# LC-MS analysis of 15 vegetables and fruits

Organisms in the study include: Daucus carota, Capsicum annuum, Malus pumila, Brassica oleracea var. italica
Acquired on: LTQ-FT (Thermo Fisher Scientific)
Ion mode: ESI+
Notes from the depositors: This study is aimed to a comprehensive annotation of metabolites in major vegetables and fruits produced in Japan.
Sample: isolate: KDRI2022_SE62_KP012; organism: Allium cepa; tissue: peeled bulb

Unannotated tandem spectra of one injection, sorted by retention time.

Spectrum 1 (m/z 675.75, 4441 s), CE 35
-----
1) 307.03 / 34.4
2) 381.13 / 45.0
3) 415.23 / 23.9
4) 544.96 / 25.7
5) 548.46 / 43.9
6) 601.44 / 18.7
7) 632.68 / 22.3
8) 638.84 / 23.1
9) 640.37 / 54.2
10) 657.11 / 100.0
-----

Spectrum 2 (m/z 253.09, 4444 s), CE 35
-----
1) 128.97 / 11.3
2) 150.89 / 100.0
3) 151.95 / 78.2
4) 168.02 / 11.3
5) 206.00 / 47.4
6) 218.02 / 19.1
7) 226.08 / 33.0
8) 236.02 / 63.3
9) 239.08 / 31.5
10) 253.14 / 15.2
-----

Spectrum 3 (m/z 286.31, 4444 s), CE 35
-----
1) 195.99 / 2.0
2) 226.14 / 1.3
3) 268.27 / 100.0
4) 269.15 / 1.3
5) 286.24 / 4.1
-----

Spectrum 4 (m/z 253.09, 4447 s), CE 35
-----
1) 150.96 / 100.0
2) 151.90 / 81.7
3) 176.04 / 10.9
4) 198.06 / 11.2
5) 206.01 / 31.7
6) 218.03 / 13.5
7) 226.13 / 14.5
8) 236.12 / 42.3
9) 239.11 / 20.9
10) 253.07 / 55.4
-----

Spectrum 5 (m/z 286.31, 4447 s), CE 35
-----
1) 268.31 / 100.0
2) 269.16 / 1.3
3) 286.41 / 4.9
-----

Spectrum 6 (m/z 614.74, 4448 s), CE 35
-----
1) 286.00 / 61.7
2) 286.61 / 36.3
3) 288.57 / 39.5
4) 333.03 / 25.6
5) 409.51 / 25.4
6) 426.27 / 41.8
7) 452.59 / 30.6
8) 542.14 / 28.1
9) 578.92 / 100.0
10) 598.03 / 44.3
-----

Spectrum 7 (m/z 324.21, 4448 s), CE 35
-----
1) 212.08 / 2.5
2) 268.12 / 100.0
3) 306.24 / 1.5
-----

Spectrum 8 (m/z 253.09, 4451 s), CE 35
-----
1) 130.05 / 11.1
2) 150.85 / 70.6
3) 152.00 / 69.4
4) 168.08 / 14.9
5) 206.02 / 53.1
6) 218.05 / 14.4
7) 226.14 / 21.0
8) 236.11 / 100.0
9) 239.12 / 19.8
10) 253.11 / 14.5
-----

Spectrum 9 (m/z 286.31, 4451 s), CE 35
-----
1) 268.30 / 100.0
2) 286.34 / 3.8
-----

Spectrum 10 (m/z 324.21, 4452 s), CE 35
-----
1) 212.13 / 3.3
2) 268.12 / 100.0
3) 306.20 / 2.6
-----

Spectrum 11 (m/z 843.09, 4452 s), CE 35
-----
1) 375.47 / 44.7
2) 381.04 / 41.0
3) 504.95 / 58.7
4) 510.39 / 88.3
5) 587.79 / 41.4
6) 742.58 / 58.0
7) 745.04 / 100.0
8) 753.03 / 53.6
9) 802.00 / 71.3
10) 824.41 / 95.8
-----

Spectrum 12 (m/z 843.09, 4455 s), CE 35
-----
1) 344.34 / 52.4
2) 397.10 / 100.0
3) 450.23 / 39.8
4) 518.83 / 69.8
5) 570.21 / 62.3
6) 768.27 / 45.4
7) 780.37 / 48.9
8) 793.04 / 42.1
9) 824.73 / 38.8
10) 826.00 / 50.8
-----

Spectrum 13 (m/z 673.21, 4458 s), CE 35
-----
1) 286.44 / 66.0
2) 353.01 / 100.0
3) 429.08 / 69.3
4) 485.35 / 47.0
5) 493.37 / 51.8
6) 509.30 / 51.3
7) 534.07 / 43.6
8) 599.44 / 44.3
9) 654.15 / 68.6
10) 655.58 / 98.7
-----

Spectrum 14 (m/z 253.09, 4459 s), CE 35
-----
1) 129.93 / 8.0
2) 150.92 / 53.5
3) 151.90 / 43.0
4) 175.93 / 8.5
5) 206.03 / 54.8
6) 208.06 / 6.8
7) 218.05 / 16.0
8) 226.06 / 14.6
9) 235.96 / 100.0
10) 239.10 / 10.9
-----

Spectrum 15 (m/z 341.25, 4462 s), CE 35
-----
1) 173.01 / 1.1
2) 247.22 / 1.7
3) 297.26 / 1.1
4) 307.13 / 3.3
5) 325.22 / 100.0
-----

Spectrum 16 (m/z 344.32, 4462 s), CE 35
-----
1) 117.89 / 1.8
2) 121.81 / 10.6
3) 266.36 / 2.3
4) 284.34 / 2.7
5) 298.31 / 100.0
6) 302.24 / 1.2
7) 310.24 / 8.3
8) 318.21 / 1.0
9) 328.27 / 49.8
10) 329.16 / 1.2
-----

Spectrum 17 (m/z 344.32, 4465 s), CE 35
-----
1) 118.04 / 2.4
2) 121.93 / 7.8
3) 266.37 / 2.1
4) 284.21 / 2.4
5) 298.33 / 100.0
6) 310.33 / 6.3
7) 327.21 / 2.4
8) 328.32 / 44.0
9) 329.25 / 1.2
-----

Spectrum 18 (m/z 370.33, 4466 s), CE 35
-----
1) 115.97 / 2.4
2) 279.93 / 2.7
3) 282.12 / 1.1
4) 304.42 / 1.6
5) 308.36 / 35.5
6) 310.13 / 1.7
7) 326.21 / 100.0
8) 334.30 / 9.5
9) 339.20 / 1.4
10) 352.33 / 77.2
-----

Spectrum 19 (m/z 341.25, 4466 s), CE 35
-----
1) 307.18 / 5.3
2) 325.20 / 100.0
-----

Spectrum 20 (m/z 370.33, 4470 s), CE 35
-----
1) 116.04 / 2.8
2) 280.50 / 2.8
3) 308.30 / 29.1
4) 324.37 / 4.1
5) 325.76 / 6.4
6) 326.39 / 100.0
7) 328.32 / 2.3
8) 334.39 / 9.1
9) 352.23 / 76.7
10) 353.16 / 3.2
-----

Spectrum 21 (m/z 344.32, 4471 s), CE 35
-----
1) 117.96 / 3.2
2) 121.92 / 7.1
3) 266.32 / 2.2
4) 284.33 / 2.3
5) 298.30 / 100.0
6) 302.16 / 1.5
7) 310.27 / 7.6
8) 315.16 / 1.0
9) 327.34 / 1.9
10) 328.29 / 46.6
-----

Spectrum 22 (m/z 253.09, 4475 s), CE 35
-----
1) 150.92 / 46.6
2) 151.98 / 38.3
3) 175.96 / 11.4
4) 205.99 / 60.4
5) 210.17 / 7.2
6) 218.13 / 14.1
7) 226.16 / 14.5
8) 235.97 / 100.0
9) 239.12 / 21.6
10) 253.13 / 11.8
-----

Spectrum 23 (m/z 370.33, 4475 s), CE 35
-----
1) 133.98 / 2.5
2) 296.52 / 4.0
3) 308.39 / 33.0
4) 324.39 / 2.5
5) 326.22 / 100.0
6) 328.50 / 5.0
7) 329.46 / 6.1
8) 334.36 / 12.6
9) 352.24 / 94.6
10) 360.99 / 6.4
-----

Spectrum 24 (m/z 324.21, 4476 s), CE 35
-----
1) 212.06 / 4.0
2) 268.12 / 100.0
3) 306.21 / 2.5
-----

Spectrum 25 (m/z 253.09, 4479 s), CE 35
-----
1) 150.93 / 50.4
2) 151.98 / 49.8
3) 162.01 / 7.5
4) 176.08 / 13.5
5) 205.95 / 50.4
6) 218.00 / 17.6
7) 226.02 / 7.5
8) 236.02 / 100.0
9) 239.09 / 15.6
10) 253.05 / 18.2
-----

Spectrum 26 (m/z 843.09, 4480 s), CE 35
-----
1) 261.21 / 25.3
2) 322.88 / 34.5
3) 510.33 / 29.4
4) 655.25 / 22.2
5) 686.89 / 27.0
6) 726.54 / 100.0
7) 745.62 / 47.3
8) 784.09 / 32.1
9) 810.47 / 58.0
10) 824.36 / 45.9
-----

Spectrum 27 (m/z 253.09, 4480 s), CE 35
-----
1) 129.95 / 14.3
2) 150.93 / 79.6
3) 151.95 / 72.0
4) 176.05 / 15.1
5) 206.09 / 56.4
6) 218.04 / 27.1
7) 226.06 / 21.7
8) 235.99 / 100.0
9) 239.14 / 15.2
10) 253.01 / 57.7
-----

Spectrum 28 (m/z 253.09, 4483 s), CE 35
-----
1) 129.95 / 8.7
2) 150.88 / 72.8
3) 151.98 / 52.2
4) 175.98 / 12.4
5) 205.96 / 75.6
6) 217.95 / 17.3
7) 226.13 / 14.5
8) 236.02 / 100.0
9) 238.83 / 12.5
10) 252.90 / 37.8
-----

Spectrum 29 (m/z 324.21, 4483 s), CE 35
-----
1) 212.10 / 2.7
2) 268.10 / 100.0
3) 306.13 / 2.0
-----

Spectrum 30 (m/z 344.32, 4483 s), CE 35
-----
1) 284.27 / 1.2
2) 291.09 / 4.6
3) 295.15 / 1.2
4) 308.23 / 26.4
5) 326.19 / 100.0
6) 327.14 / 1.8
-----

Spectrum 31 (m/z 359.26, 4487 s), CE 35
-----
1) 247.03 / 2.9
2) 251.22 / 16.5
3) 255.18 / 2.7
4) 265.32 / 8.4
5) 299.16 / 2.5
6) 313.05 / 3.3
7) 315.36 / 2.6
8) 323.36 / 8.8
9) 341.15 / 100.0
10) 342.12 / 4.0
-----

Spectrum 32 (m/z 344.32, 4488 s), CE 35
-----
1) 280.96 / 1.3
2) 284.04 / 1.2
3) 291.13 / 3.0
4) 295.04 / 2.0
5) 308.26 / 17.5
6) 313.21 / 1.1
7) 326.20 / 100.0
8) 327.23 / 5.2
-----

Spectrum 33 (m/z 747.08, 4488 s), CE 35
-----
1) 453.03 / 44.4
2) 542.72 / 80.2
3) 581.60 / 65.2
4) 618.14 / 42.9
5) 641.39 / 100.0
6) 659.40 / 60.1
7) 661.51 / 61.1
8) 716.09 / 51.4
9) 728.33 / 52.5
10) 729.20 / 47.2
-----

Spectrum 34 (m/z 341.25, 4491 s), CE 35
-----
1) 247.22 / 1.6
2) 307.14 / 2.8
3) 325.21 / 100.0
-----

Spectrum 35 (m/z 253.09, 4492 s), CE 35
-----
1) 150.96 / 24.3
2) 152.02 / 41.5
3) 161.93 / 8.8
4) 171.98 / 8.5
5) 176.00 / 11.5
6) 205.98 / 57.1
7) 217.93 / 14.0
8) 226.10 / 10.5
9) 236.09 / 100.0
10) 239.04 / 12.9
-----

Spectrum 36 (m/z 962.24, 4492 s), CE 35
-----
1) 783.42 / 63.9
2) 797.42 / 100.0
3) 917.43 / 79.2
-----

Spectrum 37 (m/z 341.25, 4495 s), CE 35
-----
1) 247.31 / 1.2
2) 307.19 / 3.3
3) 325.20 / 100.0
-----

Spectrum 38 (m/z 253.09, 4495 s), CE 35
-----
1) 150.91 / 52.6
2) 151.90 / 49.1
3) 161.94 / 8.4
4) 176.02 / 14.6
5) 206.00 / 52.7
6) 218.07 / 19.4
7) 226.07 / 16.9
8) 235.95 / 100.0
9) 239.15 / 14.2
10) 253.09 / 20.1
-----

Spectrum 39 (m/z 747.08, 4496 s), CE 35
-----
1) 441.81 / 25.6
2) 457.27 / 24.4
3) 555.67 / 43.6
4) 567.24 / 27.6
5) 622.36 / 26.3
6) 638.01 / 28.2
7) 686.65 / 28.9
8) 700.29 / 61.4
9) 705.76 / 25.8
10) 728.46 / 100.0
-----

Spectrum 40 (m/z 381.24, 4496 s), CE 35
-----
1) 266.98 / 3.2
2) 284.96 / 5.8
3) 290.99 / 7.1
4) 308.22 / 5.1
5) 323.09 / 5.7
6) 339.43 / 2.9
7) 344.98 / 3.5
8) 363.22 / 100.0
9) 364.24 / 4.2
10) 372.25 / 4.7
-----

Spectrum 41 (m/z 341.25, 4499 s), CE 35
-----
1) 247.27 / 1.7
2) 307.18 / 3.4
3) 325.16 / 100.0
-----

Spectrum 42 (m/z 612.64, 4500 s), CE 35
-----
1) 379.27 / 36.9
2) 436.94 / 34.8
3) 456.75 / 40.6
4) 473.41 / 33.5
5) 477.82 / 58.9
6) 507.28 / 44.4
7) 566.07 / 35.6
8) 570.58 / 45.6
9) 593.80 / 99.8
10) 594.61 / 100.0
-----

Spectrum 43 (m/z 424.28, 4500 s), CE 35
-----
1) 308.40 / 4.0
2) 326.33 / 100.0
3) 379.44 / 1.1
4) 405.57 / 3.1
5) 406.24 / 8.4
6) 407.23 / 4.5
-----

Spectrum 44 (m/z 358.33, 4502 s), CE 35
-----
1) 101.93 / 51.8
2) 269.34 / 7.6
3) 282.24 / 14.9
4) 295.21 / 3.6
5) 300.23 / 100.0
6) 309.56 / 4.3
7) 322.10 / 4.1
8) 326.99 / 4.0
9) 340.26 / 88.8
10) 349.22 / 5.8
-----

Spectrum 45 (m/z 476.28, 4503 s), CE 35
-----
1) 243.14 / 4.6
2) 245.97 / 2.8
3) 261.23 / 3.2
4) 335.26 / 80.2
5) 385.94 / 3.4
6) 415.22 / 11.6
7) 426.82 / 2.5
8) 444.89 / 2.8
9) 458.11 / 100.0
10) 459.13 / 4.2
-----

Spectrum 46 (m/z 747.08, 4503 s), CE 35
-----
1) 294.24 / 24.3
2) 301.19 / 36.6
3) 311.99 / 22.8
4) 494.84 / 37.1
5) 559.40 / 29.6
6) 571.71 / 30.2
7) 582.18 / 24.2
8) 607.10 / 22.7
9) 611.27 / 22.7
10) 728.40 / 100.0
-----

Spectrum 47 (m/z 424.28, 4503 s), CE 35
-----
1) 291.04 / 1.7
2) 308.28 / 3.1
3) 326.25 / 100.0
4) 362.35 / 1.1
5) 406.05 / 4.6
6) 407.15 / 2.5
-----

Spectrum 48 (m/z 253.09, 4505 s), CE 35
-----
1) 150.89 / 62.3
2) 151.99 / 46.5
3) 175.87 / 11.9
4) 206.03 / 48.9
5) 207.92 / 13.1
6) 218.04 / 18.6
7) 226.10 / 11.1
8) 235.98 / 100.0
9) 239.10 / 11.9
10) 253.01 / 56.9
-----

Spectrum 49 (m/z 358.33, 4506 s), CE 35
-----
1) 101.94 / 40.0
2) 269.09 / 5.5
3) 282.26 / 28.1
4) 300.30 / 98.5
5) 316.77 / 8.3
6) 322.21 / 9.0
7) 326.83 / 5.1
8) 340.21 / 100.0
9) 340.86 / 7.7
10) 348.78 / 5.6
-----

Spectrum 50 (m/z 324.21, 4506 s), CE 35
-----
1) 212.03 / 2.9
2) 268.15 / 100.0
3) 306.11 / 2.3
-----

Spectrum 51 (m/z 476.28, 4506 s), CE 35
-----
1) 163.08 / 3.1
2) 213.15 / 2.9
3) 214.32 / 2.6
4) 261.08 / 2.7
5) 335.31 / 80.2
6) 399.27 / 2.9
7) 415.17 / 8.8
8) 443.12 / 4.4
9) 458.20 / 100.0
10) 458.99 / 5.9
-----

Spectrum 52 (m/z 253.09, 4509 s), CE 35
-----
1) 150.86 / 32.1
2) 151.96 / 40.9
3) 175.96 / 8.8
4) 205.96 / 54.9
5) 210.11 / 7.3
6) 218.03 / 21.1
7) 226.12 / 10.9
8) 235.99 / 100.0
9) 239.11 / 13.3
10) 253.09 / 8.9
-----

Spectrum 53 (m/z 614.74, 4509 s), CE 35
-----
1) 493.47 / 33.4
2) 568.17 / 51.3
3) 570.40 / 30.7
4) 577.63 / 35.4
5) 579.03 / 100.0
6) 581.72 / 34.3
7) 596.09 / 40.3
8) 596.71 / 44.0
9) 601.23 / 41.9
10) 606.06 / 36.4
-----

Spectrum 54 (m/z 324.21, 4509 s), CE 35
-----
1) 212.00 / 3.9
2) 268.12 / 100.0
3) 306.15 / 2.3
-----

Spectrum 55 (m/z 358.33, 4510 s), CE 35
-----
1) 101.91 / 24.5
2) 214.25 / 3.2
3) 282.22 / 16.6
4) 300.25 / 47.4
5) 309.18 / 3.6
6) 313.33 / 3.3
7) 316.97 / 4.6
8) 322.40 / 10.1
9) 340.28 / 100.0
10) 341.29 / 4.7
-----

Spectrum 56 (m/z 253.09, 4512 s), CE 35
-----
1) 150.93 / 41.7
2) 151.86 / 32.6
3) 175.94 / 10.4
4) 206.00 / 60.3
5) 207.99 / 9.1
6) 210.08 / 10.5
7) 218.09 / 18.2
8) 226.11 / 8.8
9) 236.06 / 100.0
10) 238.99 / 10.7
-----

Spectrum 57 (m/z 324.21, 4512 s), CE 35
-----
1) 212.10 / 2.6
2) 268.11 / 100.0
3) 305.91 / 2.2
-----

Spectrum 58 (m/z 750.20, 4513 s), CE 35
-----
1) 506.18 / 24.2
2) 526.15 / 27.5
3) 586.37 / 25.5
4) 589.39 / 39.7
5) 690.52 / 42.6
6) 727.37 / 73.6
7) 731.42 / 100.0
8) 732.22 / 52.2
9) 733.14 / 26.8
10) 741.26 / 26.9
-----

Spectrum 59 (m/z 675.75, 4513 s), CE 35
-----
1) 347.06 / 33.6
2) 429.52 / 87.2
3) 506.32 / 38.1
4) 545.11 / 32.9
5) 548.16 / 33.3
6) 560.08 / 39.7
7) 613.63 / 84.0
8) 639.14 / 49.4
9) 656.94 / 100.0
10) 658.25 / 49.2
-----

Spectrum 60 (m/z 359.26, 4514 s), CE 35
-----
1) 101.95 / 3.0
2) 247.32 / 3.7
3) 251.24 / 11.1
4) 265.30 / 2.8
5) 283.40 / 3.0
6) 301.20 / 7.8
7) 313.01 / 3.9
8) 323.19 / 9.8
9) 341.14 / 100.0
10) 345.83 / 2.7
-----

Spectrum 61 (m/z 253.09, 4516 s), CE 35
-----
1) 150.91 / 79.9
2) 151.91 / 77.1
3) 162.06 / 14.7
4) 176.05 / 17.2
5) 206.03 / 76.9
6) 218.16 / 25.5
7) 226.15 / 24.4
8) 236.02 / 100.0
9) 239.16 / 21.9
10) 253.07 / 44.4
-----

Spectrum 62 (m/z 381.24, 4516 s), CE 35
-----
1) 200.14 / 3.3
2) 251.19 / 5.4
3) 280.86 / 3.2
4) 284.88 / 6.0
5) 291.20 / 3.4
6) 335.12 / 5.6
7) 339.83 / 7.5
8) 353.12 / 6.1
9) 363.24 / 100.0
10) 364.25 / 9.3
-----

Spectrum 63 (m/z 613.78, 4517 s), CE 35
-----
1) 307.52 / 18.3
2) 367.06 / 13.5
3) 477.37 / 14.9
4) 503.35 / 21.2
5) 526.70 / 15.3
6) 558.69 / 15.8
7) 567.99 / 23.8
8) 573.65 / 19.3
9) 595.14 / 100.0
10) 596.33 / 14.6
-----

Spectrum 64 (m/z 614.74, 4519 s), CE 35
-----
1) 365.97 / 37.1
2) 403.41 / 53.1
3) 512.16 / 38.7
4) 524.92 / 65.9
5) 536.38 / 40.1
6) 569.16 / 38.0
7) 570.47 / 35.6
8) 578.02 / 100.0
9) 596.49 / 36.7
10) 597.66 / 88.2
-----

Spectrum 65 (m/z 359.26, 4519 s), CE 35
-----
1) 251.23 / 10.8
2) 255.02 / 3.1
3) 265.21 / 6.8
4) 269.07 / 3.2
5) 296.05 / 2.9
6) 299.14 / 4.5
7) 300.16 / 3.3
8) 316.23 / 2.7
9) 323.28 / 7.8
10) 341.32 / 100.0
-----

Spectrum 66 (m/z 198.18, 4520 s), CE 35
-----
1) 68.80 / 44.1
2) 80.89 / 42.0
3) 82.92 / 100.0
4) 92.91 / 45.9
5) 94.96 / 53.8
6) 96.91 / 96.8
7) 106.92 / 48.4
8) 121.05 / 43.1
9) 152.03 / 50.4
10) 180.05 / 62.6
-----

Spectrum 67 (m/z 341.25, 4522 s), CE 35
-----
1) 247.28 / 1.2
2) 307.28 / 5.2
3) 325.20 / 100.0
-----

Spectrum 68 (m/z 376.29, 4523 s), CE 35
-----
1) 117.94 / 13.5
2) 154.98 / 11.3
3) 238.20 / 7.5
4) 273.09 / 7.1
5) 310.34 / 9.1
6) 326.98 / 6.5
7) 340.32 / 24.3
8) 341.29 / 20.6
9) 358.30 / 100.0
10) 359.10 / 29.5
-----

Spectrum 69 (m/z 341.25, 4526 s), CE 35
-----
1) 247.28 / 1.2
2) 307.20 / 4.2
3) 325.22 / 100.0
-----

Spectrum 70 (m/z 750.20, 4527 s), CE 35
-----
1) 468.21 / 56.8
2) 580.03 / 100.0
3) 620.61 / 77.9
4) 659.40 / 79.5
5) 698.33 / 61.5
6) 712.20 / 71.2
7) 712.82 / 80.9
8) 720.21 / 59.5
9) 731.48 / 84.8
10) 733.00 / 90.8
-----

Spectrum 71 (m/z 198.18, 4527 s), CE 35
-----
1) 80.86 / 46.0
2) 82.79 / 100.0
3) 92.94 / 40.4
4) 94.95 / 40.6
5) 96.94 / 85.4
6) 106.90 / 69.0
7) 120.93 / 42.7
8) 151.88 / 47.3
9) 170.04 / 40.3
10) 180.02 / 47.2
-----

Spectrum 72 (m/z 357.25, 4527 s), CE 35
-----
1) 112.87 / 4.7
2) 136.99 / 5.8
3) 171.02 / 8.1
4) 245.22 / 9.0
5) 263.24 / 4.0
6) 266.98 / 11.4
7) 269.12 / 5.2
8) 315.98 / 6.6
9) 321.20 / 12.0
10) 339.14 / 100.0
-----

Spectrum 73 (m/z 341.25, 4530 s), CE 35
-----
1) 247.22 / 1.1
2) 307.31 / 3.0
3) 325.31 / 100.0
-----

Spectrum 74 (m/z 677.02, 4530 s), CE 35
-----
1) 333.01 / 33.9
2) 352.84 / 42.2
3) 395.23 / 41.2
4) 431.36 / 42.0
5) 476.26 / 55.8
6) 544.86 / 52.1
7) 608.15 / 37.9
8) 636.03 / 29.9
9) 657.97 / 100.0
10) 659.18 / 74.7
-----

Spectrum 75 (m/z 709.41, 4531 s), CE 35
-----
1) 427.15 / 27.7
2) 541.38 / 27.5
3) 549.57 / 28.6
4) 565.03 / 85.1
5) 593.11 / 45.7
6) 662.96 / 100.0
7) 663.74 / 28.2
8) 664.36 / 78.3
9) 672.96 / 67.8
10) 691.23 / 38.6
-----

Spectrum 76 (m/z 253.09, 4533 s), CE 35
-----
1) 150.89 / 51.1
2) 151.92 / 47.7
3) 176.03 / 17.5
4) 205.94 / 50.5
5) 208.07 / 12.3
6) 218.05 / 19.0
7) 226.11 / 11.2
8) 235.97 / 100.0
9) 239.10 / 11.5
10) 253.16 / 35.5
-----

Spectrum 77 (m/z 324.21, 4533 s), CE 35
-----
1) 212.07 / 3.4
2) 268.12 / 100.0
3) 306.23 / 2.0
-----

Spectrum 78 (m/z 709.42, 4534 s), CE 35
-----
1) 269.34 / 89.7
2) 419.49 / 51.4
3) 420.22 / 62.8
4) 563.48 / 46.4
5) 579.40 / 70.9
6) 635.07 / 40.9
7) 663.31 / 97.4
8) 664.25 / 65.8
9) 681.04 / 41.0
10) 690.95 / 100.0
-----

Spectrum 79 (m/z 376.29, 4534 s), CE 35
-----
1) 118.03 / 19.5
2) 169.01 / 6.6
3) 271.19 / 9.1
4) 330.41 / 15.1
5) 332.28 / 6.5
6) 340.39 / 24.4
7) 341.26 / 49.7
8) 352.62 / 6.7
9) 358.20 / 100.0
10) 359.17 / 30.5
-----

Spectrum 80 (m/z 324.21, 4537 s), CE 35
-----
1) 212.09 / 3.0
2) 268.08 / 100.0
3) 306.22 / 1.5
-----

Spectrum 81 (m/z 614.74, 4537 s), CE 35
-----
1) 254.99 / 20.8
2) 395.60 / 30.5
3) 501.94 / 22.1
4) 524.68 / 52.1
5) 528.93 / 30.0
6) 541.16 / 35.5
7) 565.34 / 25.7
8) 582.12 / 20.6
9) 596.05 / 41.8
10) 596.70 / 100.0
-----

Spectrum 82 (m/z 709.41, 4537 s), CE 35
-----
1) 251.03 / 73.0
2) 269.28 / 44.8
3) 383.30 / 44.9
4) 588.40 / 55.6
5) 599.83 / 59.2
6) 649.68 / 45.9
7) 663.30 / 100.0
8) 664.29 / 66.7
9) 690.75 / 87.4
10) 691.92 / 54.3
-----

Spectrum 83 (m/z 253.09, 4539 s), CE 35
-----
1) 150.94 / 40.2
2) 151.97 / 43.8
3) 172.11 / 10.0
4) 175.99 / 18.8
5) 205.97 / 62.1
6) 218.04 / 20.5
7) 226.13 / 8.6
8) 236.04 / 100.0
9) 239.11 / 14.7
10) 253.24 / 14.3
-----

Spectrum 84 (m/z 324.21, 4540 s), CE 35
-----
1) 211.94 / 3.4
2) 268.15 / 100.0
3) 306.01 / 1.1
-----

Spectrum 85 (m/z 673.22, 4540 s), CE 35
-----
1) 348.35 / 28.8
2) 437.37 / 45.5
3) 467.12 / 32.5
4) 485.52 / 69.7
5) 525.67 / 76.6
6) 576.12 / 33.3
7) 597.61 / 45.6
8) 613.25 / 28.9
9) 639.19 / 33.1
10) 655.11 / 100.0
-----

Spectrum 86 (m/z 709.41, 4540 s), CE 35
-----
1) 250.87 / 57.8
2) 269.27 / 50.7
3) 281.08 / 28.1
4) 287.08 / 40.2
5) 409.14 / 22.1
6) 577.31 / 20.9
7) 608.10 / 21.0
8) 663.21 / 100.0
9) 664.75 / 22.6
10) 691.36 / 52.2
-----

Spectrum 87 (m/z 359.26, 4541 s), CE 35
-----
1) 112.93 / 5.6
2) 128.96 / 4.3
3) 170.91 / 7.0
4) 205.07 / 4.7
5) 247.11 / 4.3
6) 251.09 / 14.2
7) 265.28 / 7.7
8) 268.98 / 4.8
9) 323.20 / 14.4
10) 341.18 / 100.0
-----

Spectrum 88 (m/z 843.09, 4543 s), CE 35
-----
1) 498.45 / 64.7
2) 560.72 / 63.0
3) 568.80 / 43.7
4) 639.43 / 43.8
5) 654.41 / 40.6
6) 744.79 / 50.5
7) 748.88 / 48.9
8) 780.49 / 60.5
9) 788.86 / 68.2
10) 825.43 / 100.0
-----

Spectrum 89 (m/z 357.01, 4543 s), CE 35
-----
1) 112.99 / 17.2
2) 128.96 / 13.8
3) 136.91 / 18.8
4) 139.05 / 5.3
5) 171.02 / 35.9
6) 266.80 / 10.8
7) 315.64 / 11.9
8) 321.22 / 8.2
9) 338.23 / 59.8
10) 339.29 / 100.0
-----

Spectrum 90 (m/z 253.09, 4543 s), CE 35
-----
1) 150.89 / 39.9
2) 151.97 / 42.0
3) 176.03 / 12.7
4) 206.02 / 53.7
5) 208.06 / 7.0
6) 218.07 / 20.3
7) 226.11 / 13.5
8) 236.05 / 100.0
9) 239.13 / 14.9
10) 253.05 / 12.8
-----

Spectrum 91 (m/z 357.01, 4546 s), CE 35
-----
1) 112.86 / 25.7
2) 128.96 / 26.0
3) 136.86 / 23.8
4) 152.94 / 12.6
5) 170.94 / 52.9
6) 266.88 / 14.3
7) 315.24 / 11.4
8) 321.20 / 12.9
9) 338.25 / 79.6
10) 339.23 / 100.0
-----

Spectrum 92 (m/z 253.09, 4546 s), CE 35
-----
1) 150.94 / 34.6
2) 152.01 / 34.1
3) 161.97 / 6.6
4) 176.05 / 11.6
5) 205.95 / 56.6
6) 218.09 / 22.2
7) 226.12 / 7.1
8) 235.97 / 100.0
9) 239.19 / 7.2
10) 253.07 / 8.3
-----

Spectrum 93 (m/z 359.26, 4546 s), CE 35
-----
1) 109.06 / 3.8
2) 128.82 / 6.7
3) 170.97 / 6.5
4) 201.03 / 3.9
5) 251.24 / 11.2
6) 268.97 / 6.4
7) 278.15 / 3.4
8) 313.19 / 7.9
9) 341.22 / 100.0
10) 342.28 / 4.8
-----

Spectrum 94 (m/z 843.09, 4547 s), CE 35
-----
1) 298.23 / 49.8
2) 336.99 / 42.8
3) 431.33 / 57.8
4) 483.31 / 38.4
5) 560.09 / 37.2
6) 639.29 / 38.7
7) 669.25 / 91.7
8) 697.65 / 41.0
9) 796.24 / 57.6
10) 825.10 / 100.0
-----

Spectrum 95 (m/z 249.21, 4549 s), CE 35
-----
1) 100.82 / 6.1
2) 114.91 / 35.2
3) 116.88 / 11.0
4) 172.89 / 100.0
5) 174.98 / 7.5
6) 203.16 / 4.7
7) 207.06 / 4.1
8) 213.03 / 4.6
9) 221.07 / 12.9
10) 231.14 / 20.8
-----

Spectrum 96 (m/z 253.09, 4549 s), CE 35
-----
1) 150.87 / 29.0
2) 151.98 / 32.8
3) 176.01 / 11.7
4) 205.92 / 61.8
5) 208.15 / 6.0
6) 209.95 / 6.4
7) 218.02 / 18.4
8) 226.14 / 7.9
9) 235.94 / 100.0
10) 239.04 / 8.8
-----

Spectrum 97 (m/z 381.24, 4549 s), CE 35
-----
1) 243.10 / 3.5
2) 284.98 / 31.5
3) 291.10 / 8.7
4) 293.08 / 4.8
5) 307.09 / 3.8
6) 307.79 / 5.4
7) 308.41 / 4.0
8) 346.19 / 5.5
9) 363.30 / 100.0
10) 364.29 / 7.2
-----

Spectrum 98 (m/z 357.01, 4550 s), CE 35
-----
1) 112.78 / 15.7
2) 128.89 / 35.3
3) 130.95 / 10.0
4) 136.95 / 30.6
5) 153.04 / 8.2
6) 170.97 / 50.2
7) 263.18 / 12.3
8) 266.95 / 12.2
9) 338.28 / 56.5
10) 339.24 / 100.0
-----

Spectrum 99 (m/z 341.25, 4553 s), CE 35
-----
1) 247.25 / 1.5
2) 307.28 / 3.6
3) 325.28 / 100.0
-----

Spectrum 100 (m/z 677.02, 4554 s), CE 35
-----
1) 456.47 / 37.9
2) 483.48 / 23.6
3) 591.20 / 22.1
4) 615.03 / 22.8
5) 631.21 / 23.9
6) 638.17 / 26.9
7) 654.98 / 24.2
8) 658.37 / 37.6
9) 659.25 / 100.0
10) 668.53 / 31.9
-----
